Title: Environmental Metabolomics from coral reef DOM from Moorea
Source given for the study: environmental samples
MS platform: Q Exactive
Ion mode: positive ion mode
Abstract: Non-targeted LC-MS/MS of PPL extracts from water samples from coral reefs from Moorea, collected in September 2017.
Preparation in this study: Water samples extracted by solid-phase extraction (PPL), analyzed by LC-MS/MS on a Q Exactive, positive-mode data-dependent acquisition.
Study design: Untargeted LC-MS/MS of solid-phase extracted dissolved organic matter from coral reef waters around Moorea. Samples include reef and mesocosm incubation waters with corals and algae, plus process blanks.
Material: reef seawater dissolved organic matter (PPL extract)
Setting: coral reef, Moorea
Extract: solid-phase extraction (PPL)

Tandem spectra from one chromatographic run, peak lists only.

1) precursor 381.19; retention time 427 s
> peak 229.1219 69
> peak 243.1383 76
> peak 257.1534 81
> peak 285.1482 84
> peak 303.1588 73
> peak 317.1744 70
> peak 345.1702 70
> peak 363.1808 76
> peak 364.1826 80
> peak 381.1912 100

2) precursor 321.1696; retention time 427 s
> peak 187.1117 24
> peak 215.1079 25
> peak 215.1432 29
> peak 243.1379 39
> peak 257.1537 41
> peak 261.1484 32
> peak 275.1643 38
> peak 285.1484 32
> peak 303.1586 64
> peak 321.1692 100

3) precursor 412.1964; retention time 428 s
> peak 317.1392 71
> peak 331.1549 51
> peak 345.1715 57
> peak 349.1659 66
> peak 359.1869 71
> peak 363.1450 81
> peak 377.1596 99
> peak 377.1985 88
> peak 394.2952 99
> peak 395.1676 100

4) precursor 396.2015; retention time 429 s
> peak 255.1384 29
> peak 283.1329 28
> peak 301.1436 43
> peak 315.1584 52
> peak 329.1384 37
> peak 333.1695 42
> peak 343.1539 42
> peak 347.1493 38
> peak 361.1644 100
> peak 379.1745 79

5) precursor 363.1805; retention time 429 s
> peak 239.1430 20
> peak 243.1380 20
> peak 257.1539 25
> peak 271.1681 20
> peak 285.1484 28
> peak 299.1633 41
> peak 317.1751 35
> peak 327.1592 25
> peak 345.1700 46
> peak 363.1822 100

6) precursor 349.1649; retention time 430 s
> peak 229.1221 23
> peak 243.1380 31
> peak 257.1537 22
> peak 271.1332 28
> peak 285.1483 26
> peak 289.1431 28
> peak 303.1591 28
> peak 317.1388 24
> peak 331.1538 31
> peak 349.1642 100

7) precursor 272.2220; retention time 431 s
> peak 100.0757 80
> peak 160.0970 100
> peak 272.2215 57

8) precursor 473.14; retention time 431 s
> peak 86.0602 11
> peak 93.0700 3
> peak 98.0601 4
> peak 105.0700 5
> peak 121.1013 4
> peak 147.1169 4
> peak 232.1699 4
> peak 250.1803 100
> peak 252.1959 16
> peak 414.0695 19

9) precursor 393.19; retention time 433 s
> peak 199.1114 64
> peak 227.1068 55
> peak 255.1384 77
> peak 269.1531 64
> peak 315.1583 82
> peak 329.1749 60
> peak 343.1541 56
> peak 357.1700 63
> peak 375.1820 75
> peak 393.1904 100

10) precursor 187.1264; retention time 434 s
> peak 83.0856 22
> peak 88.0215 100
> peak 105.0480 4
> peak 142.0684 5
> peak 187.1262 44

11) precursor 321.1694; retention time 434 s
> peak 107.0856 29
> peak 159.1170 27
> peak 215.1427 27
> peak 243.1382 37
> peak 257.1537 35
> peak 261.1477 34
> peak 275.1642 45
> peak 285.1483 31
> peak 303.1590 72
> peak 321.1695 100

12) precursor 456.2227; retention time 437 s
> peak 329.1378 64
> peak 343.1538 82
> peak 361.1643 81
> peak 375.1804 57
> peak 389.1578 83
> peak 393.1915 67
> peak 403.1687 66
> peak 407.1700 82
> peak 421.1843 100
> peak 439.1992 61

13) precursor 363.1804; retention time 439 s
> peak 197.1331 22
> peak 239.1434 28
> peak 257.1541 23
> peak 271.1693 23
> peak 285.1483 35
> peak 299.1641 36
> peak 317.1744 29
> peak 327.1591 30
> peak 345.1702 55
> peak 363.1797 100

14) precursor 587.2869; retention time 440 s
> peak 299.1391 13
> peak 333.1840 23
> peak 346.1917 40
> peak 348.2073 37
> peak 392.1975 20
> peak 406.2126 30
> peak 421.2361 21
> peak 464.2182 100
> peak 465.2259 61
> peak 587.2930 42

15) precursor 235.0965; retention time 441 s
> peak 111.0441 40
> peak 119.0856 30
> peak 139.0390 100
> peak 147.0804 47
> peak 175.0392 29
> peak 175.0754 43
> peak 203.0703 19
> peak 207.1017 19
> peak 221.0810 23
> peak 235.0963 49

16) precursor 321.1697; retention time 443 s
> peak 83.0494 44
> peak 107.0856 48
> peak 125.0961 48
> peak 215.1430 29
> peak 243.1382 33
> peak 257.1533 39
> peak 275.1643 32
> peak 285.1487 29
> peak 303.1586 62
> peak 321.1691 100

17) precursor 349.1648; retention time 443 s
> peak 145.1014 22
> peak 157.1013 22
> peak 243.1382 24
> peak 257.1536 22
> peak 271.1330 33
> peak 285.1486 26
> peak 303.1590 31
> peak 331.1534 32
> peak 331.1906 29
> peak 349.1634 100

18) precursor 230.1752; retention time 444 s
> peak 93.0699 6
> peak 97.0648 7
> peak 107.0856 7
> peak 135.1168 34
> peak 152.1435 18
> peak 153.1275 22
> peak 163.1118 7
> peak 170.1540 6
> peak 180.1383 5
> peak 198.1489 100

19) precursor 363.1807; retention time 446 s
> peak 171.1164 24
> peak 215.1068 23
> peak 257.1539 31
> peak 285.1486 35
> peak 299.1640 39
> peak 303.1591 27
> peak 317.1750 29
> peak 327.1593 27
> peak 345.1703 52
> peak 363.1803 100

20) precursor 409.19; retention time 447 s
> peak 93.0699 67
> peak 107.0857 70
> peak 121.0648 86
> peak 171.1171 74
> peak 187.1118 66
> peak 299.1274 65
> peak 313.1429 75
> peak 331.1541 74
> peak 377.1554 100
> peak 391.1697 85

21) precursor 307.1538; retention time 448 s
> peak 85.0649 50
> peak 99.0441 50
> peak 113.0598 40
> peak 215.1070 38
> peak 229.1228 38
> peak 247.1326 45
> peak 257.1169 47
> peak 289.1433 45
> peak 289.1795 46
> peak 307.1531 100

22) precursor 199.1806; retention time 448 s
> peak 83.0855 11
> peak 100.0755 90
> peak 117.1021 7
> peak 199.1802 100

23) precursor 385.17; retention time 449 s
> peak 83.0857 2
> peak 88.0217 21
> peak 103.0542 3
> peak 131.0492 11
> peak 137.0598 47
> peak 163.0753 6
> peak 167.0258 3
> peak 187.1265 100
> peak 199.0522 63
> peak 385.1687 35

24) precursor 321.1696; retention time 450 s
> peak 159.1172 26
> peak 187.1115 25
> peak 215.1431 28
> peak 229.1227 24
> peak 243.1381 34
> peak 257.1539 27
> peak 275.1643 32
> peak 289.1432 24
> peak 303.1586 58
> peak 321.1692 100

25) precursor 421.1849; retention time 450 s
> peak 107.0857 13
> peak 133.1012 12
> peak 145.1010 14
> peak 157.1012 12
> peak 297.1476 13
> peak 325.1787 12
> peak 343.1585 12
> peak 389.1556 15
> peak 403.1686 18
> peak 421.1824 100

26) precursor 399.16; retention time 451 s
> peak 81.0701 51
> peak 95.0857 59
> peak 123.0805 56
> peak 133.1013 53
> peak 135.0803 48
> peak 209.0791 80
> peak 213.0736 48
> peak 295.1141 100
> peak 303.1585 55
> peak 364.1826 60

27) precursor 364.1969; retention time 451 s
> peak 83.0492 3
> peak 101.0597 9
> peak 111.0441 28
> peak 115.0754 4
> peak 129.0546 13
> peak 143.0703 6
> peak 147.0652 3
> peak 161.0810 4
> peak 187.0965 100
> peak 201.1121 55

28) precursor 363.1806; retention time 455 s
> peak 197.1326 27
> peak 239.1434 27
> peak 257.1538 35
> peak 271.1689 28
> peak 285.1483 40
> peak 299.1643 36
> peak 303.1588 29
> peak 317.1750 30
> peak 345.1697 71
> peak 363.1796 100

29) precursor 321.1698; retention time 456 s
> peak 157.1012 30
> peak 159.1169 31
> peak 187.1118 29
> peak 229.1228 31
> peak 243.1379 36
> peak 257.1536 46
> peak 261.1484 39
> peak 275.1642 43
> peak 303.1590 75
> peak 321.1696 100

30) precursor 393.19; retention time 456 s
> peak 107.0857 27
> peak 269.1537 39
> peak 297.1487 30
> peak 315.1589 43
> peak 329.1747 27
> peak 343.1550 29
> peak 357.1697 30
> peak 361.1645 27
> peak 375.1800 45
> peak 393.1897 100

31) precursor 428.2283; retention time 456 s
> peak 301.1432 50
> peak 315.1594 82
> peak 333.1701 78
> peak 343.1541 47
> peak 347.1860 54
> peak 361.1647 84
> peak 375.1804 73
> peak 379.1775 94
> peak 393.1429 46
> peak 393.1942 100

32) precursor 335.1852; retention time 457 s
> peak 119.0857 40
> peak 133.1013 36
> peak 159.1169 37
> peak 229.1225 37
> peak 243.1382 41
> peak 257.1536 39
> peak 271.1693 45
> peak 299.2004 37
> peak 317.1746 72
> peak 335.1847 100

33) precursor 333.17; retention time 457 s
> peak 145.1012 23
> peak 157.1015 25
> peak 171.1169 28
> peak 255.1384 31
> peak 269.1538 29
> peak 273.1489 23
> peak 287.1643 37
> peak 315.1588 46
> peak 315.1955 23
> peak 333.1688 100

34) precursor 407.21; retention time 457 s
> peak 119.0855 43
> peak 135.0806 41
> peak 241.1229 41
> peak 269.1541 42
> peak 311.1642 51
> peak 329.1752 44
> peak 371.1855 40
> peak 375.1382 53
> peak 389.1995 57
> peak 407.2082 100

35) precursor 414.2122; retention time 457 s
> peak 273.1479 42
> peak 301.1429 52
> peak 319.1539 76
> peak 333.1696 46
> peak 347.1488 65
> peak 351.1810 51
> peak 361.1644 45
> peak 365.1593 82
> peak 379.1747 100
> peak 397.1866 43

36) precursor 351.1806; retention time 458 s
> peak 145.1010 41
> peak 213.1275 51
> peak 231.1378 44
> peak 255.1384 50
> peak 273.1485 59
> peak 287.1642 47
> peak 301.1432 44
> peak 315.1587 54
> peak 333.1693 76
> peak 351.1803 100

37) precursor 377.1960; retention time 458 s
> peak 107.0856 39
> peak 157.1013 39
> peak 239.1434 39
> peak 299.1639 54
> peak 313.1797 43
> peak 341.1748 54
> peak 345.1700 42
> peak 359.1479 40
> peak 359.1862 87
> peak 377.1951 100

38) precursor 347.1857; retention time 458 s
> peak 227.1073 22
> peak 241.1586 23
> peak 269.1534 26
> peak 283.1689 29
> peak 287.1645 22
> peak 301.1795 32
> peak 311.1640 24
> peak 329.1383 21
> peak 329.1753 51
> peak 347.1856 100

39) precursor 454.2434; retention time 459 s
> peak 341.1748 73
> peak 359.1498 45
> peak 359.1860 58
> peak 373.2055 59
> peak 387.1839 58
> peak 401.1964 62
> peak 405.1443 58
> peak 405.1998 63
> peak 419.1553 47
> peak 419.2133 100

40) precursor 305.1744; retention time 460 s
> peak 157.1010 34
> peak 171.1170 39
> peak 185.1324 35
> peak 227.1427 30
> peak 241.1593 31
> peak 245.1167 29
> peak 245.1538 41
> peak 259.1694 37
> peak 287.1640 91
> peak 305.1743 100

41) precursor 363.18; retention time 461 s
> peak 239.1437 24
> peak 243.1382 24
> peak 257.1533 25
> peak 285.1487 33
> peak 299.1641 28
> peak 303.1596 25
> peak 317.1749 33
> peak 327.1584 25
> peak 345.1695 57
> peak 363.1790 100

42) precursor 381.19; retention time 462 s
> peak 243.1383 73
> peak 257.1540 80
> peak 285.1487 84
> peak 303.1592 76
> peak 331.1533 80
> peak 345.1696 87
> peak 346.1728 75
> peak 363.1815 78
> peak 364.1805 95
> peak 381.1920 100

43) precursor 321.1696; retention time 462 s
> peak 145.1015 27
> peak 159.1167 35
> peak 201.1278 27
> peak 215.1437 29
> peak 243.1381 45
> peak 257.1534 32
> peak 261.1488 36
> peak 275.1643 33
> peak 303.1588 62
> peak 321.1691 100

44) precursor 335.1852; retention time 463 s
> peak 95.0855 38
> peak 159.1168 37
> peak 215.1071 40
> peak 229.1227 36
> peak 257.1553 45
> peak 271.1694 51
> peak 299.1640 41
> peak 317.1382 38
> peak 317.1742 74
> peak 335.1845 100

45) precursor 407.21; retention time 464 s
> peak 95.0492 77
> peak 95.0854 76
> peak 107.0856 75
> peak 157.1011 77
> peak 171.1167 84
> peak 297.1477 77
> peak 329.1752 84
> peak 357.1701 84
> peak 371.1883 86
> peak 389.2008 100

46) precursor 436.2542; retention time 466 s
> peak 83.0493 3
> peak 101.0598 9
> peak 111.0441 19
> peak 129.0546 16
> peak 147.0652 7
> peak 183.1017 4
> peak 201.1122 100
> peak 273.1696 22
> peak 401.2174 33

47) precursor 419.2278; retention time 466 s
> peak 83.0492 4
> peak 101.0598 12
> peak 111.0441 23
> peak 129.0546 18
> peak 147.0652 9
> peak 183.1018 5
> peak 201.1122 100
> peak 273.1697 17
> peak 401.2175 26

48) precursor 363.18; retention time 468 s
> peak 171.1169 31
> peak 225.1277 30
> peak 257.1540 38
> peak 285.1483 40
> peak 299.1641 49
> peak 303.1590 33
> peak 317.1735 44
> peak 327.1591 35
> peak 345.1695 52
> peak 363.1797 100

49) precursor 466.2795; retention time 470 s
> peak 84.0445 10
> peak 102.0550 15
> peak 124.0758 8
> peak 142.0863 8
> peak 215.1272 5
> peak 222.1492 5
> peak 234.1490 11
> peak 431.2050 5
> peak 448.2697 100
> peak 466.2805 74

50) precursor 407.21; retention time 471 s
> peak 93.0699 43
> peak 145.1014 37
> peak 187.1120 36
> peak 311.1643 44
> peak 329.1747 51
> peak 343.1903 36
> peak 357.1688 37
> peak 371.1860 36
> peak 389.1974 60
> peak 407.2087 100

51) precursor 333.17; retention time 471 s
> peak 115.0754 81
> peak 149.0962 21
> peak 171.1167 21
> peak 227.1430 24
> peak 269.1534 29
> peak 273.1479 22
> peak 287.1640 51
> peak 315.1583 44
> peak 315.1951 21
> peak 333.1683 100

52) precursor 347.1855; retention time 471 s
> peak 145.1009 17
> peak 171.1172 19
> peak 255.1386 18
> peak 269.1530 19
> peak 283.1693 19
> peak 287.1640 17
> peak 301.1794 21
> peak 315.1592 18
> peak 329.1747 37
> peak 347.1845 100

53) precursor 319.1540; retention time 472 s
> peak 107.0856 23
> peak 157.1010 26
> peak 171.1170 28
> peak 213.1274 27
> peak 241.1228 30
> peak 259.1330 24
> peak 273.1485 43
> peak 301.1433 38
> peak 301.1792 35
> peak 319.1535 100

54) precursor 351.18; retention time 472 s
> peak 159.1171 47
> peak 231.1380 40
> peak 255.1382 43
> peak 259.1332 39
> peak 273.1486 64
> peak 287.1640 52
> peak 315.1586 48
> peak 319.1541 40
> peak 333.1689 69
> peak 351.1787 100

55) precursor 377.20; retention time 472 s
> peak 121.1010 25
> peak 171.1167 26
> peak 183.1168 26
> peak 285.1490 26
> peak 299.1639 33
> peak 313.1796 35
> peak 331.1905 29
> peak 341.1750 28
> peak 359.1852 56
> peak 377.1951 100

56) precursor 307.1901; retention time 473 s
> peak 107.0855 22
> peak 119.0855 20
> peak 153.0911 22
> peak 187.1120 21
> peak 201.1271 19
> peak 229.1225 20
> peak 247.1694 20
> peak 271.1695 25
> peak 289.1797 82
> peak 307.1901 100

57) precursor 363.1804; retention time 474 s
> peak 83.0493 35
> peak 157.1012 24
> peak 197.1328 24
> peak 257.1541 25
> peak 285.1484 31
> peak 299.1640 24
> peak 317.1748 32
> peak 327.1591 25
> peak 345.1695 39
> peak 363.1799 100

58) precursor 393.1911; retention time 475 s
> peak 119.0858 30
> peak 145.1011 29
> peak 255.1371 32
> peak 269.1539 31
> peak 297.1483 31
> peak 315.1590 42
> peak 347.1857 60
> peak 357.1696 28
> peak 375.1779 51
> peak 393.1888 100

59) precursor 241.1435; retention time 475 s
> peak 123.0804 11
> peak 131.0854 11
> peak 149.0962 10
> peak 159.0806 8
> peak 163.1118 10
> peak 167.1068 24
> peak 177.0911 12
> peak 191.1067 40
> peak 196.0758 8
> peak 209.1174 100

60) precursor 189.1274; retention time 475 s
> peak 105.0699 6
> peak 119.0856 7
> peak 133.1012 5
> peak 143.0858 6
> peak 147.0808 7
> peak 147.1168 4
> peak 161.0962 11
> peak 171.1170 6
> peak 174.1040 7
> peak 189.1274 100

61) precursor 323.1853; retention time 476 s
> peak 145.1012 64
> peak 157.1013 63
> peak 159.1170 57
> peak 185.1325 73
> peak 227.1431 100
> peak 231.1019 79
> peak 245.1537 74
> peak 273.1480 75
> peak 287.1632 60
> peak 305.1743 58

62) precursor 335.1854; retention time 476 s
> peak 107.0856 36
> peak 215.1066 32
> peak 229.1225 33
> peak 243.1384 43
> peak 257.1534 40
> peak 261.1494 34
> peak 271.1692 40
> peak 299.1640 34
> peak 317.1748 59
> peak 335.1846 100

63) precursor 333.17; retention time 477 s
> peak 145.1014 22
> peak 157.1010 26
> peak 171.1169 26
> peak 213.1271 25
> peak 255.1383 32
> peak 269.1535 29
> peak 287.1641 26
> peak 315.1584 45
> peak 315.1959 23
> peak 333.1685 100

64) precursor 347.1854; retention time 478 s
> peak 107.0854 20
> peak 159.1171 18
> peak 255.1384 20
> peak 269.1536 22
> peak 283.1691 26
> peak 287.1640 23
> peak 301.1795 26
> peak 315.1589 18
> peak 329.1748 50
> peak 347.1847 100

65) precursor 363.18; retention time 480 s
> peak 124.0870 34
> peak 243.1382 24
> peak 257.1535 27
> peak 285.1484 29
> peak 299.1638 34
> peak 317.1745 26
> peak 327.1586 25
> peak 331.1537 29
> peak 345.1694 44
> peak 363.1803 100

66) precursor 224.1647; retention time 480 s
> peak 124.0758 1
> peak 136.0756 1
> peak 150.0911 2
> peak 152.1070 4
> peak 163.0993 3
> peak 164.1070 21
> peak 178.1221 5
> peak 180.1386 1
> peak 206.1541 63
> peak 224.1647 100

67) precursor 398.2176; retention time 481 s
> peak 257.1539 48
> peak 285.1486 50
> peak 303.1587 92
> peak 317.1750 53
> peak 321.1701 49
> peak 331.1537 82
> peak 335.1848 85
> peak 349.1644 89
> peak 363.1797 100
> peak 381.1916 65

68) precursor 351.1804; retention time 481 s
> peak 107.0856 56
> peak 159.1168 55
> peak 171.1169 57
> peak 245.1540 52
> peak 273.1486 66
> peak 291.1585 56
> peak 305.1970 65
> peak 319.1538 52
> peak 333.1691 84
> peak 351.1851 100

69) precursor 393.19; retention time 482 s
> peak 119.0857 28
> peak 157.1016 24
> peak 255.1378 24
> peak 269.1540 26
> peak 301.1425 23
> peak 315.1588 31
> peak 343.1539 27
> peak 361.1647 24
> peak 375.1795 31
> peak 393.1887 100

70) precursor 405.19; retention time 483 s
> peak 95.0857 13
> peak 107.0854 12
> peak 111.0440 30
> peak 135.0806 13
> peak 145.1011 12
> peak 157.1012 12
> peak 201.1113 31
> peak 327.1579 15
> peak 387.1743 24
> peak 405.1885 100

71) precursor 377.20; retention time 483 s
> peak 171.1170 26
> peak 257.1534 24
> peak 271.1691 24
> peak 299.1637 37
> peak 313.1795 32
> peak 317.1755 26
> peak 331.1900 29
> peak 341.1740 26
> peak 359.1855 49
> peak 377.1947 100

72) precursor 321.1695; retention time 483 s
> peak 107.0857 34
> peak 145.1010 27
> peak 243.1383 35
> peak 257.1536 32
> peak 261.1485 34
> peak 275.1638 27
> peak 289.1433 29
> peak 303.1586 48
> peak 303.1950 31
> peak 321.1690 100

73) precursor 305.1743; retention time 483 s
> peak 135.1169 79
> peak 145.1012 44
> peak 153.1275 43
> peak 157.1011 36
> peak 159.1170 28
> peak 171.1169 30
> peak 245.1535 31
> peak 259.1691 32
> peak 287.1639 54
> peak 305.1743 100

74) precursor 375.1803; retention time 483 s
> peak 145.1014 12
> peak 171.1167 12
> peak 176.1071 19
> peak 209.1327 11
> peak 269.1538 11
> peak 297.1477 18
> peak 329.1742 15
> peak 343.1544 13
> peak 357.1695 22
> peak 375.1788 100

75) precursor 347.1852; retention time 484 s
> peak 107.0856 16
> peak 157.1011 17
> peak 255.1389 18
> peak 269.1534 23
> peak 283.1692 22
> peak 287.1640 20
> peak 301.1789 27
> peak 315.1588 18
> peak 329.1741 41
> peak 347.1845 100

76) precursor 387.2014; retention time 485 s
> peak 83.0493 20
> peak 111.0440 92
> peak 115.0753 21
> peak 129.0546 36
> peak 143.0703 18
> peak 161.0809 13
> peak 169.0860 20
> peak 201.1121 100
> peak 227.1277 11
> peak 387.2047 20

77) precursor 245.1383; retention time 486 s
> peak 83.0493 25
> peak 95.0855 8
> peak 101.0597 48
> peak 111.0441 100
> peak 129.0546 60
> peak 147.0652 16
> peak 169.0861 18
> peak 187.0967 32
> peak 217.1364 7
> peak 245.1381 66

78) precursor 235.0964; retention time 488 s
> peak 109.0285 27
> peak 119.0855 33
> peak 147.0804 32
> peak 161.0963 19
> peak 175.0576 25
> peak 175.0754 30
> peak 175.1117 24
> peak 203.1070 21
> peak 217.0862 30
> peak 235.0962 100

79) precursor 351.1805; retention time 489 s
> peak 95.0856 62
> peak 159.1173 46
> peak 227.1433 46
> peak 255.1384 47
> peak 273.1484 62
> peak 287.2004 79
> peak 315.1955 100
> peak 333.1690 76
> peak 333.2066 51
> peak 351.1791 75

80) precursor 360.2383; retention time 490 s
> peak 109.1013 42
> peak 111.0441 20
> peak 111.1169 23
> peak 125.0963 44
> peak 127.1116 18
> peak 137.0962 30
> peak 153.0911 100
> peak 155.1068 80
> peak 171.1017 39
> peak 269.1747 35

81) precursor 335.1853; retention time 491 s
> peak 95.0856 43
> peak 111.0441 40
> peak 145.1013 46
> peak 171.1167 40
> peak 173.0964 51
> peak 243.1381 49
> peak 271.1689 42
> peak 317.1742 65
> peak 317.2108 60
> peak 335.1847 100

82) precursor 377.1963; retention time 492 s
> peak 119.0857 29
> peak 157.1014 26
> peak 183.1173 27
> peak 243.1379 29
> peak 281.1536 27
> peak 299.1640 42
> peak 327.1591 26
> peak 331.1906 28
> peak 359.1858 43
> peak 377.1956 100

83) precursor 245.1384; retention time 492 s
> peak 83.0493 26
> peak 85.0649 18
> peak 89.0710 12
> peak 101.0598 49
> peak 111.0442 100
> peak 129.0547 57
> peak 147.0653 19
> peak 169.0861 19
> peak 187.0966 34
> peak 245.1355 58

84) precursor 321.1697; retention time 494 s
> peak 159.1168 27
> peak 201.1273 26
> peak 215.1434 24
> peak 243.1385 36
> peak 257.1539 24
> peak 261.1489 38
> peak 275.1642 33
> peak 289.1429 32
> peak 303.1588 50
> peak 321.1690 100

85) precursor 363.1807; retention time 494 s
> peak 215.1072 24
> peak 225.1284 24
> peak 239.1434 26
> peak 285.1487 37
> peak 299.1640 36
> peak 303.1589 30
> peak 317.1749 34
> peak 331.1541 36
> peak 345.1700 33
> peak 363.1794 100

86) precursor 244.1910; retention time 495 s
> peak 81.0700 7
> peak 83.0857 8
> peak 93.0699 7
> peak 107.0855 6
> peak 149.1326 29
> peak 159.1169 6
> peak 166.1591 22
> peak 167.1431 14
> peak 184.1697 5
> peak 212.1646 100

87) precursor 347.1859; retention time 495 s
> peak 107.0855 23
> peak 157.1014 20
> peak 171.1165 18
> peak 255.1384 19
> peak 269.1540 23
> peak 283.1698 19
> peak 287.1642 19
> peak 301.1797 21
> peak 329.1748 35
> peak 347.1848 100

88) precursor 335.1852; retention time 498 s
> peak 119.0857 29
> peak 145.1015 27
> peak 173.0965 28
> peak 187.1119 28
> peak 243.1383 27
> peak 257.1541 35
> peak 271.1693 25
> peak 303.1590 87
> peak 317.1749 47
> peak 335.1849 100

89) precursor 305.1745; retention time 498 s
> peak 145.1012 23
> peak 157.1012 24
> peak 159.1168 25
> peak 171.1170 31
> peak 227.1428 23
> peak 245.1170 19
> peak 245.1534 30
> peak 259.1700 33
> peak 287.1641 51
> peak 305.1741 100

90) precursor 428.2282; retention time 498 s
> peak 255.1392 50
> peak 273.1490 48
> peak 301.1426 56
> peak 315.1591 66
> peak 333.1697 75
> peak 347.1855 54
> peak 361.1648 78
> peak 375.1789 45
> peak 379.1758 100
> peak 393.1900 64

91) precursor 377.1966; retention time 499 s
> peak 107.0855 17
> peak 109.0649 17
> peak 239.1425 17
> peak 281.1539 18
> peak 299.1643 23
> peak 327.1598 20
> peak 331.1908 18
> peak 345.1699 19
> peak 359.1844 36
> peak 377.1941 100

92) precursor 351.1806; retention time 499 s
> peak 107.0855 58
> peak 119.0858 50
> peak 133.1012 58
> peak 159.1167 50
> peak 171.1169 50
> peak 273.1487 69
> peak 287.1640 53
> peak 319.1539 65
> peak 333.1691 63
> peak 351.1790 100

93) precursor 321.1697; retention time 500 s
> peak 119.0854 54
> peak 145.1013 47
> peak 173.0962 52
> peak 175.1118 48
> peak 215.1432 47
> peak 243.1381 64
> peak 261.1486 63
> peak 303.1584 93
> peak 303.1948 52
> peak 321.1667 100

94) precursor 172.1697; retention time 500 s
> peak 116.1071 18
> peak 130.1592 19
> peak 172.1697 100

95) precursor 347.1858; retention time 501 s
> peak 95.0854 9
> peak 145.1012 9
> peak 269.1530 15
> peak 279.0934 20
> peak 283.1689 10
> peak 287.1638 16
> peak 301.1790 12
> peak 311.1631 10
> peak 329.1741 20
> peak 347.1857 100

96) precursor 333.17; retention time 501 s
> peak 95.0856 24
> peak 107.0856 24
> peak 119.0855 29
> peak 133.1012 33
> peak 213.1273 25
> peak 255.1383 29
> peak 287.1642 27
> peak 315.1585 38
> peak 315.1955 27
> peak 333.1686 100

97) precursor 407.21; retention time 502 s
> peak 93.0700 57
> peak 107.0860 54
> peak 171.1172 50
> peak 283.1694 51
> peak 311.1629 56
> peak 357.1725 53
> peak 371.1847 48
> peak 375.1810 51
> peak 389.1949 64
> peak 407.2123 100

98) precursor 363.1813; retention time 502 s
> peak 107.0857 28
> peak 159.1169 31
> peak 171.1172 30
> peak 257.1537 38
> peak 271.1680 27
> peak 285.1487 33
> peak 299.1634 30
> peak 317.1736 28
> peak 345.1696 41
> peak 363.1794 100

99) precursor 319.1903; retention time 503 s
> peak 95.0857 25
> peak 121.1014 27
> peak 145.1012 43
> peak 157.1012 28
> peak 163.1122 45
> peak 259.1331 28
> peak 273.1836 26
> peak 283.1693 26
> peak 301.1794 82
> peak 319.1903 100

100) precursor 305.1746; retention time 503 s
> peak 109.0650 21
> peak 119.0855 24
> peak 157.1015 27
> peak 171.1170 22
> peak 185.1327 24
> peak 227.1433 23
> peak 245.1544 28
> peak 259.1696 37
> peak 287.1643 56
> peak 305.1745 100

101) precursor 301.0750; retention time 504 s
> peak 109.0650 14
> peak 145.1013 14
> peak 157.1011 15
> peak 171.1170 15
> peak 199.1118 17
> peak 241.1227 19
> peak 255.1369 17
> peak 283.1332 18
> peak 283.1695 21
> peak 301.0752 100

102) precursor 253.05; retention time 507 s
> peak 88.0217 100
> peak 100.0758 38
> peak 116.0530 18
> peak 119.9937 37
> peak 148.0250 2
> peak 151.9659 3
> peak 179.9608 4

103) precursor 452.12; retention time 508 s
> peak 138.1278 100
> peak 225.1964 11
> peak 226.1998 18
> peak 227.2025 13
> peak 228.2051 6
> peak 288.2320 6
> peak 290.2477 27
> peak 324.2089 5
> peak 416.1448 6
> peak 452.1214 94

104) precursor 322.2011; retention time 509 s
> peak 83.0493 6
> peak 119.0856 9
> peak 187.1118 7
> peak 227.1430 6
> peak 241.1589 6
> peak 249.1487 7
> peak 269.1533 6
> peak 287.1640 100
> peak 305.1742 25
> peak 322.2013 11

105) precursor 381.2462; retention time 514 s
> peak 81.0701 21
> peak 93.0699 34
> peak 95.0856 17
> peak 109.0648 16
> peak 119.0857 18
> peak 121.1014 22
> peak 133.1012 19
> peak 145.1013 16
> peak 177.1279 19
> peak 381.2475 100

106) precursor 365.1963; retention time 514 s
> peak 81.0701 14
> peak 95.0855 16
> peak 107.0855 15
> peak 161.0963 16
> peak 231.1379 29
> peak 255.1746 23
> peak 283.1690 31
> peak 329.1743 34
> peak 347.1858 100
> peak 365.1959 14

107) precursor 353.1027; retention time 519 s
> peak 98.0965 100
> peak 239.1579 70
> peak 272.1376 58
> peak 273.1455 5
> peak 288.1324 4
> peak 289.1403 12
> peak 353.1027 34

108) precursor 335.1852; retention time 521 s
> peak 89.0598 7
> peak 99.0441 51
> peak 101.0598 54
> peak 101.0962 8
> peak 129.0547 40
> peak 173.0811 100
> peak 233.1171 7
> peak 303.1591 8
> peak 317.1746 6
> peak 335.1852 16

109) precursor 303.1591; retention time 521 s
> peak 119.0857 26
> peak 157.1012 22
> peak 239.1435 27
> peak 241.1586 25
> peak 243.1381 30
> peak 247.1308 25
> peak 257.1539 37
> peak 285.1486 67
> peak 285.1848 25
> peak 303.1589 100

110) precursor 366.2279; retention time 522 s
> peak 86.0967 26
> peak 99.0441 14
> peak 101.0599 18
> peak 129.0547 23
> peak 173.0811 100
> peak 189.1487 23
> peak 217.1227 11
> peak 331.1916 12
> peak 349.2015 16
> peak 366.2239 20

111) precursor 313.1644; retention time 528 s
> peak 87.0442 56
> peak 89.0598 3
> peak 121.0649 100
> peak 207.1018 55

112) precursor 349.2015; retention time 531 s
> peak 211.1483 44
> peak 219.1019 52
> peak 229.1228 43
> peak 257.1536 97
> peak 271.1694 42
> peak 275.1643 44
> peak 285.1850 64
> peak 313.1791 46
> peak 331.1907 77
> peak 349.2010 100

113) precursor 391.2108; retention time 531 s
> peak 81.0701 7
> peak 95.0856 7
> peak 119.0856 8
> peak 133.1011 7
> peak 149.0235 42
> peak 171.1176 7
> peak 295.1696 7
> peak 313.1797 8
> peak 373.2021 8
> peak 391.2097 100

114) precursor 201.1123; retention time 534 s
> peak 83.0494 29
> peak 99.0805 10
> peak 101.0598 85
> peak 109.1012 5
> peak 111.0442 100
> peak 129.0547 92
> peak 137.0963 4
> peak 147.0653 41
> peak 183.0805 11
> peak 201.1120 91

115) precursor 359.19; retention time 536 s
> peak 95.0856 72
> peak 107.0855 68
> peak 119.0857 71
> peak 121.1011 68
> peak 133.1012 67
> peak 157.1017 81
> peak 171.1172 71
> peak 299.1642 73
> peak 327.1593 77
> peak 341.1752 100

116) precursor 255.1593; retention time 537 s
> peak 107.0857 77
> peak 111.0442 66
> peak 113.0598 68
> peak 125.0963 40
> peak 137.0963 27
> peak 153.0912 41
> peak 179.1068 61
> peak 181.0863 39
> peak 237.1484 22
> peak 255.1596 100

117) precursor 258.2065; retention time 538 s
> peak 114.0916 3
> peak 128.1071 2
> peak 135.1171 3
> peak 198.1854 18
> peak 226.1805 100

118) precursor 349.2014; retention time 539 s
> peak 119.0855 47
> peak 121.1013 70
> peak 145.1012 41
> peak 163.1118 54
> peak 195.1380 38
> peak 271.1681 44
> peak 299.1643 40
> peak 317.1748 39
> peak 331.1906 58
> peak 349.2007 100
